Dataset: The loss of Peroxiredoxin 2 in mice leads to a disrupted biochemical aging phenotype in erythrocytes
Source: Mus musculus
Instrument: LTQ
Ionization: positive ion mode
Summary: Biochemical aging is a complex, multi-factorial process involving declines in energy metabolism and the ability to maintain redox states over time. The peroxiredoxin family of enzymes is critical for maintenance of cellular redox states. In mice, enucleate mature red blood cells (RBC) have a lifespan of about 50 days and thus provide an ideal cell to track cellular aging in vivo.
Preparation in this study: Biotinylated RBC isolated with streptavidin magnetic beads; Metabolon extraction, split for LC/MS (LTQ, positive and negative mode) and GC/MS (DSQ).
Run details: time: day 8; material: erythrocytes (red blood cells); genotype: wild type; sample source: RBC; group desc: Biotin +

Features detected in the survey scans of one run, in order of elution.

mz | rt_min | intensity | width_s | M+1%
329.9 | 0.15 | 9.2e3 | 15 | -
394.4 | 0.25 | 3.1e4 | 4 | -
411.2 | 0.34 | 7.2e3 | 4 | -
411.0 | 0.43 | 8.6e3 | 8 | -
394.4 | 0.53 | 3.7e4 | 6 | -
164.9 | 0.53 | 5.1e4 | 4 | -
152.0 | 0.53 | 3.8e4 | 4 | -
164.2 | 0.53 | 2.2e4 | 4 | -
119.0 | 0.55 | 6.4e4 | 4 | -
234.1 | 0.55 | 3.5e4 | 4 | -
150.2 | 0.55 | 2.6e4 | 4 | -
149.0 | 0.55 | 2.3e4 | 4 | -
179.0 | 0.55 | 1.8e4 | 7 | -
132.3 | 0.55 | 9.1e3 | 4 | -
287.0 | 0.55 | 7.0e3 | 5 | -
124.0 | 0.56 | 4.0e4 | 4 | -
166.1 | 0.56 | 3.6e4 | 4 | -
138.0 | 0.56 | 1.9e4 | 4 | -
120.1 | 0.56 | 1.4e4 | 4 | -
231.0 | 0.56 | 9.2e3 | 3 | -
133.0 | 0.56 | 6.0e4 | 4 | 17
139.0 | 0.56 | 3.3e4 | 4 | -
285.1 | 0.57 | 6.7e3 | 6 | -
273.0 | 0.58 | 1.9e4 | 2 | -
356.8 | 0.58 | 1.5e4 | 2 | 26
372.9 | 0.58 | 1.1e4 | 3 | -
424.7 | 0.58 | 1.0e4 | 3 | -
560.7 | 0.58 | 1.0e4 | 2 | -
628.7 | 0.58 | 8.3e3 | 2 | -
576.6 | 0.58 | 7.9e3 | 2 | -
408.9 | 0.58 | 7.6e3 | 3 | -
298.2 | 0.59 | 3.1e4 | 4 | -
255.2 | 0.59 | 1.6e4 | 7 | -
221.1 | 0.59 | 1.4e4 | 3 | -
305.0 | 0.59 | 1.2e4 | 3 | 20
289.0 | 0.59 | 1.1e4 | 3 | -
508.7 | 0.59 | 8.0e3 | 3 | -
644.7 | 0.59 | 7.1e3 | 4 | -
430.8 | 0.60 | 5.0e4 | 5 | -
295.9 | 0.60 | 9.8e3 | 2 | -
